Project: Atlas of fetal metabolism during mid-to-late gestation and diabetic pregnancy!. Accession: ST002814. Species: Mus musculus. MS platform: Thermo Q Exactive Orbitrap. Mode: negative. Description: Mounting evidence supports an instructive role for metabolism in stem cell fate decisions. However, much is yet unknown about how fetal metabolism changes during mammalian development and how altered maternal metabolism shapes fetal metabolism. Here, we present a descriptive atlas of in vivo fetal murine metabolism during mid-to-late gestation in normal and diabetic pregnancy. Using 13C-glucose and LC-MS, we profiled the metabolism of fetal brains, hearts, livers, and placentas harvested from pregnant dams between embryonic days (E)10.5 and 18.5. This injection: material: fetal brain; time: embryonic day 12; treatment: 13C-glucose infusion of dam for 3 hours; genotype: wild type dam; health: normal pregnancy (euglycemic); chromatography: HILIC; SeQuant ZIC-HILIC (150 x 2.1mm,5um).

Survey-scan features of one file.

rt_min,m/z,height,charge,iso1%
1.63,183.137,1.6e5,-,-
1.63,335.184,1.6e5,-,-
1.63,716.519,1.5e5,-,-
1.63,182.987,1.4e5,-,-
1.63,401.324,1.4e5,-,-
1.63,255.344,1.4e5,-,-
1.63,339.227,1.4e5,-,-
1.63,341.242,1.2e5,-,-
1.63,239.127,1.1e5,-,-
1.63,797.554,1.1e5,-,-
1.63,307.193,1.1e5,-,-
1.63,301.237,9.7e4,-,-
1.63,323.268,9.6e4,-,-
1.63,70.317,8.9e4,-,-
1.63,341.176,8.8e4,-,-
1.63,295.122,7.4e4,-,-
1.67,213.148,2.2e5,-,-
1.67,169.121,1.9e5,-,-
1.67,299.024,1.9e5,-,-
1.67,241.179,1.7e5,-,-
1.67,393.276,1.6e5,-,-
1.67,280.301,1.6e5,-,-
1.67,278.299,1.3e5,-,-
1.67,436.280,1.3e5,-,-
1.67,412.174,1.1e5,-,-
1.67,227.247,9.5e4,-,-
1.67,599.317,8.0e4,-,-
1.72,198.184,2.2e5,-,-
1.72,478.290,2.1e5,-,-
1.72,199.132,1.8e5,-,-
1.72,524.295,1.6e5,-,-
1.72,308.221,1.6e5,-,-
1.72,524.275,1.5e5,-,-
1.72,415.137,1.5e5,-,-
1.72,299.221,1.4e5,-,-
1.72,166.039,1.3e5,-,-
1.72,215.163,1.2e5,-,-
1.72,329.231,1.0e5,-,-
1.72,197.116,8.2e4,-,-
1.72,210.148,7.4e4,-,-
1.72,149.022,7.2e4,-,-
1.77,480.307,2.3e5,-,-
1.77,580.322,2.0e5,-,-
1.77,239.091,1.6e5,-,-
1.77,796.551,1.4e5,-,-
1.77,604.321,1.3e5,-,-
1.77,482.250,1.3e5,-,-
1.77,227.127,1.2e5,-,-
1.77,163.111,1.2e5,-,-
1.77,554.306,1.2e5,-,-
1.77,462.296,1.2e5,-,-
1.77,326.232,1.1e5,-,-
1.77,301.200,1.0e5,-,-
1.77,182.937,1.0e5,-,-
1.77,322.237,8.4e4,-,-
1.77,201.148,8.0e4,-,-
1.82,280.390,2.2e5,-,-
1.82,185.116,2.2e5,-,-
1.82,285.205,2.1e5,-,-
1.82,280.200,1.8e5,-,-
1.82,99.043,1.8e5,-,-
1.82,465.141,1.7e5,-,-
1.82,155.069,1.1e5,-,-
1.82,238.107,8.8e4,-,-
1.82,528.290,8.7e4,-,-
1.82,151.038,8.0e4,-,-
1.82,776.553,6.3e4,-,-
1.87,142.098,1.8e5,-,-
1.87,253.070,1.2e5,-,-
1.87,213.111,1.1e5,-,-
1.87,257.138,1.0e5,-,-
1.87,391.283,8.3e4,-,-
1.87,381.201,7.8e4,-,-
1.87,229.143,4.3e4,-,-
1.92,341.278,2.1e5,-,-
1.92,145.085,1.9e5,-,-
1.92,313.118,1.8e5,-,-
1.92,173.116,1.6e5,-,-
1.92,225.006,1.6e5,-,-
1.92,187.132,1.5e5,-,-
1.92,903.458,1.3e5,2,100
1.92,156.101,9.5e4,-,-
1.92,145.121,7.4e4,-,-
1.92,136.038,7.1e4,-,-
1.92,896.595,6.9e4,-,-
1.97,164.976,2.3e5,-,-
1.97,199.096,1.9e5,-,-
1.97,183.101,1.8e5,-,-
1.97,185.080,1.6e5,-,-
1.97,218.048,1.6e5,-,-
1.97,127.075,1.6e5,-,-
1.97,280.218,1.4e5,-,-
1.97,187.096,1.3e5,-,-
1.97,213.159,1.2e5,-,-
1.97,169.085,1.2e5,-,-
1.97,201.111,1.0e5,-,-
1.97,182.954,7.8e4,-,-
1.97,215.091,6.3e4,-,-
1.97,243.122,5.9e4,-,-
1.97,889.558,4.3e4,-,-
2.01,172.096,2.2e5,-,-
2.01,159.064,2.0e5,-,-
2.01,143.069,1.6e5,-,-
2.01,241.143,1.6e5,-,-
2.01,283.117,1.5e5,-,-
2.01,140.070,1.5e5,-,-
2.01,173.080,1.4e5,-,-
2.01,149.059,1.3e5,-,-
2.01,152.533,1.1e5,-,-
2.01,152.070,9.1e4,-,-
2.01,157.049,8.8e4,-,-
2.01,213.075,6.7e4,-,-
2.06,156.065,4.4e4,-,-
2.12,188.091,1.9e5,1,16
2.12,184.060,8.3e4,-,-
2.12,773.530,3.3e4,-,-
2.17,242.006,7.4e4,-,-
2.17,665.297,6.8e4,-,-
2.17,103.075,5.5e4,-,-
2.17,116.927,5.1e4,-,-
2.17,210.079,2.8e4,-,-
2.17,231.133,2.7e4,-,-
2.17,189.029,2.5e4,-,-
2.23,206.021,5.9e4,-,-
2.23,283.317,5.2e4,-,-
2.23,214.986,3.8e4,-,-
2.23,204.122,3.2e4,-,-
2.23,241.071,1.9e4,-,-
2.27,139.005,5.9e4,-,-
2.27,149.026,3.9e4,-,-
2.27,206.138,2.9e4,-,-
2.27,743.539,2.6e4,-,-
2.27,126.000,2.6e4,-,-
2.27,105.054,2.6e4,-,-
2.27,171.112,2.5e4,-,-
2.33,121.046,2.2e5,-,-
2.33,121.020,2.2e5,-,-
2.33,121.036,1.9e5,-,-
2.33,296.080,9.4e4,-,-
2.33,118.039,5.2e4,-,-
2.33,173.034,4.8e4,-,-
2.38,176.037,1.6e5,-,-
2.38,99.043,1.2e5,-,-
2.38,93.033,5.7e4,-,-
2.38,232.117,5.4e4,-,-
2.38,249.148,2.3e4,-,-
2.38,237.133,2.1e4,-,-
2.43,188.984,9.6e4,-,-
2.43,182.929,3.5e4,-,-
2.43,118.057,3.4e4,-,-
2.43,126.054,2.6e4,-,-
2.48,121.017,1.6e5,1,15
2.48,241.081,1.1e5,1,26
2.48,154.997,9.2e4,-,-
2.48,130.929,8.6e4,-,-
2.48,127.049,3.7e4,-,-
2.48,277.058,3.6e4,-,-
2.48,132.927,3.4e4,-,-
2.48,161.080,2.8e4,-,-
2.48,183.064,2.2e4,-,-
2.48,125.023,2.2e4,-,-
2.48,141.017,1.7e4,-,-
2.53,114.935,5.3e4,-,-
2.53,361.044,5.0e4,-,-
2.53,121.066,3.9e4,-,-
2.53,132.866,3.7e4,-,-
2.53,105.934,3.2e4,-,-
2.53,121.003,3.0e4,-,-
2.59,170.995,2.1e5,-,-
2.59,121.035,1.6e5,-,-
2.59,242.981,1.5e5,-,-
2.59,123.900,5.8e4,-,-
2.59,304.077,3.6e4,-,-
2.59,257.076,2.6e4,-,-
2.59,184.892,2.0e4,-,-
2.59,125.898,2.0e4,-,-
2.64,121.037,1.8e5,-,-
2.64,144.065,4.4e4,-,-
2.64,99.007,4.3e4,-,-
2.64,177.040,2.5e4,-,-
2.64,185.044,2.4e4,-,-
2.64,186.075,1.4e4,-,-
2.70,151.049,8.1e4,-,-
2.70,197.021,6.8e4,-,-
2.70,180.032,5.0e4,-,-
2.70,192.032,4.4e4,-,-
2.70,377.140,4.0e4,-,-
2.70,211.036,3.6e4,-,-
2.70,187.107,3.1e4,-,-
2.70,215.045,2.7e4,-,-
2.70,188.055,2.7e4,-,-
2.75,121.018,1.8e5,-,-
2.75,177.021,8.5e4,-,-
2.75,137.034,4.9e4,-,-
2.75,217.118,4.4e4,-,-
2.75,187.115,3.8e4,-,-
2.75,290.027,2.5e4,-,-
2.75,272.017,2.4e4,-,-
2.75,80.010,1.9e4,-,-
2.75,124.990,1.8e4,-,-
2.75,181.024,1.5e4,-,-
2.80,113.034,7.2e4,-,-
2.80,138.054,5.9e4,-,-
2.80,136.013,3.3e4,-,-
2.80,146.026,2.5e4,-,-
2.80,94.991,1.6e4,-,-
2.85,121.046,1.3e5,-,-
2.85,155.069,5.8e4,-,-
2.85,151.005,5.0e4,-,-
2.85,182.979,3.0e4,-,-
2.85,838.554,2.0e4,-,-
2.85,100.021,1.8e4,-,-
2.90,160.096,5.6e4,-,-
2.90,199.059,5.6e4,-,-
2.90,89.050,4.3e4,-,-
2.90,230.138,4.1e4,-,-
2.90,88.047,3.9e4,-,-
2.90,154.062,3.2e4,-,-
2.90,182.945,3.0e4,-,-
2.90,188.155,2.8e4,-,-
2.90,184.951,2.6e4,-,-
2.90,281.088,1.9e4,-,-
2.90,162.021,1.9e4,-,-
2.90,277.118,1.5e4,-,-
2.90,203.055,1.2e4,-,-
2.96,255.087,5.0e4,-,-
2.96,292.139,4.3e4,-,-
2.96,119.070,4.2e4,-,-
2.96,243.133,3.0e4,-,-
2.96,213.010,2.0e4,-,-
2.96,220.145,2.0e4,-,-
2.96,201.086,1.9e4,-,-
2.96,100.039,1.6e4,-,-
3.01,227.066,1.4e5,1,20
3.01,136.997,9.7e4,-,-
3.01,138.018,6.0e4,-,-
3.01,259.013,4.7e4,-,-
3.01,290.061,4.6e4,-,-
3.01,263.042,4.2e4,-,-
3.01,186.148,4.1e4,-,-
3.01,197.961,3.7e4,-,-
3.01,397.170,3.0e4,-,-
3.01,232.145,2.5e4,-,-
3.01,280.279,2.2e4,-,-
3.01,151.015,1.8e4,-,-
3.01,224.066,1.6e4,-,-
3.01,376.120,1.5e4,-,-
3.06,446.175,1.5e5,1,40
3.06,704.389,6.2e4,1,43
3.06,182.996,2.7e4,-,-
3.06,438.109,1.9e4,-,-
3.06,445.076,1.8e4,-,-
3.06,255.096,1.5e4,-,-
3.06,309.111,1.5e4,-,-
3.06,135.986,1.4e4,-,-
3.11,204.065,1.0e5,-,-
3.11,436.112,6.3e4,-,-
3.11,218.139,5.0e4,-,-
3.11,111.007,2.7e4,-,-
3.11,294.145,2.5e4,-,-
3.11,449.186,2.3e4,-,-
3.11,207.064,2.1e4,-,-
3.11,136.039,1.7e4,-,-
3.11,177.039,1.2e4,-,-
3.17,163.070,1.2e5,1,17
3.17,218.017,3.5e4,-,-
3.17,162.066,3.4e4,-,-
3.17,219.099,3.0e4,-,-
3.17,256.076,2.5e4,-,-
3.17,149.045,1.6e4,-,-
3.22,254.079,7.9e4,-,-
3.22,218.068,7.3e4,-,-
3.22,218.091,6.2e4,-,-
3.22,136.990,5.4e4,-,-
3.22,218.093,5.0e4,-,-
3.22,146.080,4.9e4,-,-
3.22,215.066,4.2e4,-,-
3.22,154.013,4.1e4,-,-
3.22,252.086,3.4e4,-,-
3.22,462.189,3.4e4,-,-
3.22,445.197,3.2e4,-,-
3.22,158.044,2.3e4,-,-
3.22,239.015,1.7e4,-,-
3.22,215.102,1.5e4,-,-
3.22,71.048,1.2e4,-,-
3.27,392.066,1.4e5,1,14
3.27,163.016,1.0e5,-,-
3.27,142.996,4.7e4,-,-
3.27,182.044,3.2e4,-,-
3.27,459.193,2.8e4,-,-
3.27,166.080,2.6e4,-,-
3.27,136.005,2.1e4,-,-
3.27,208.027,1.7e4,-,-
3.32,281.097,2.2e5,1,9
3.32,322.075,1.0e5,1,12
3.32,429.188,7.5e4,1,19
3.32,218.136,7.3e4,-,-
3.32,88.010,6.5e4,-,-
3.32,218.113,6.3e4,-,-
3.32,179.033,6.3e4,-,-
3.32,262.066,4.8e4,-,-
3.32,456.232,4.3e4,1,34
3.32,166.027,2.2e4,-,-
3.32,218.124,2.1e4,-,-
3.32,151.011,1.7e4,-,-
3.32,379.170,1.6e4,-,-
3.32,266.009,1.2e4,-,-
3.38,90.017,2.1e5,-,-
3.38,132.011,8.7e4,-,-
3.38,400.052,8.2e4,-,-
3.38,218.065,7.5e4,-,-
3.38,184.966,5.7e4,-,-
3.38,89.014,4.9e4,-,-
3.38,218.111,4.7e4,-,-
3.38,266.088,3.1e4,-,-
3.38,321.079,2.8e4,-,-
3.38,451.170,2.6e4,-,-
3.38,399.056,2.5e4,-,-
3.38,256.058,2.5e4,-,-
3.38,218.080,2.5e4,-,-
3.38,218.116,2.5e4,-,-
3.38,244.098,2.0e4,-,-
3.38,140.976,1.9e4,-,-
3.38,200.001,1.8e4,-,-
3.38,212.000,1.8e4,-,-
3.38,257.076,1.5e4,-,-
3.38,165.054,1.4e4,-,-
3.43,240.084,2.1e5,1,11
3.43,73.028,1.7e5,-,-
3.43,103.997,8.9e4,-,-
3.43,180.040,4.9e4,-,-
3.43,137.939,4.0e4,-,-
3.43,382.127,1.3e4,-,-
3.43,152.533,1.3e4,-,-
3.48,88.039,8.2e4,-,-
3.48,183.028,5.7e4,-,-
3.48,124.999,5.0e4,-,-
3.48,218.188,3.7e4,-,-
3.48,256.092,2.8e4,-,-
3.48,274.111,2.7e4,-,-
3.48,197.956,1.8e4,-,-
3.48,109.039,1.7e4,-,-
3.48,166.109,1.6e4,-,-
3.48,273.126,1.5e4,-,-
3.48,400.135,1.4e4,-,-
3.48,100.021,1.3e4,-,-
3.48,243.079,1.3e4,-,-
3.54,182.936,9.9e4,-,-
3.54,221.028,2.2e4,-,-
3.54,153.029,1.5e4,-,-
3.59,164.000,1.9e5,-,-
3.59,408.112,1.4e5,1,17
3.59,71.012,1.1e5,-,-
3.59,110.974,1.1e5,-,-
3.59,400.089,5.0e4,-,-
3.59,215.127,4.9e4,-,-
3.59,133.059,4.6e4,-,-
3.59,165.992,3.9e4,-,-
3.59,370.953,3.2e4,-,-
3.59,220.934,2.8e4,-,-
3.59,430.094,2.3e4,-,-
3.59,166.008,2.1e4,-,-
3.59,394.090,2.0e4,-,-
3.59,344.144,1.8e4,-,-
3.59,192.077,1.3e4,-,-
3.59,94.982,1.1e4,-,-
3.64,142.049,9.3e4,-,-
3.64,210.984,6.6e4,-,-
3.64,198.952,6.3e4,-,-
3.64,377.103,3.6e4,-,-
3.64,250.977,1.9e4,-,-
3.64,178.992,1.6e4,-,-
3.64,328.105,1.5e4,-,-
3.64,107.059,1.3e4,-,-
3.64,489.099,1.2e4,-,-
3.64,196.132,1.2e4,-,-
3.70,187.998,5.9e4,-,-
3.70,181.025,5.0e4,-,-
3.70,100.002,4.6e4,-,-
3.70,72.991,3.2e4,-,-
3.70,147.064,3.2e4,-,-
3.70,216.086,2.7e4,-,-
3.70,167.016,2.5e4,-,-
3.70,202.070,2.1e4,-,-
3.70,371.036,1.5e4,-,-
3.70,227.991,1.3e4,-,-
3.75,190.070,1.1e5,1,20
3.75,182.954,8.0e4,-,-
3.75,105.045,4.6e4,-,-
3.75,166.039,4.1e4,-,-
3.75,175.059,3.6e4,-,-
3.75,166.075,3.6e4,-,-
3.75,166.009,3.1e4,-,-
3.75,166.024,2.9e4,-,-
3.75,184.951,2.9e4,-,-
3.75,386.037,2.1e4,-,-
3.75,301.071,2.0e4,-,-
3.75,103.050,1.5e4,-,-
3.75,278.123,1.4e4,-,-
3.75,275.933,1.2e4,-,-
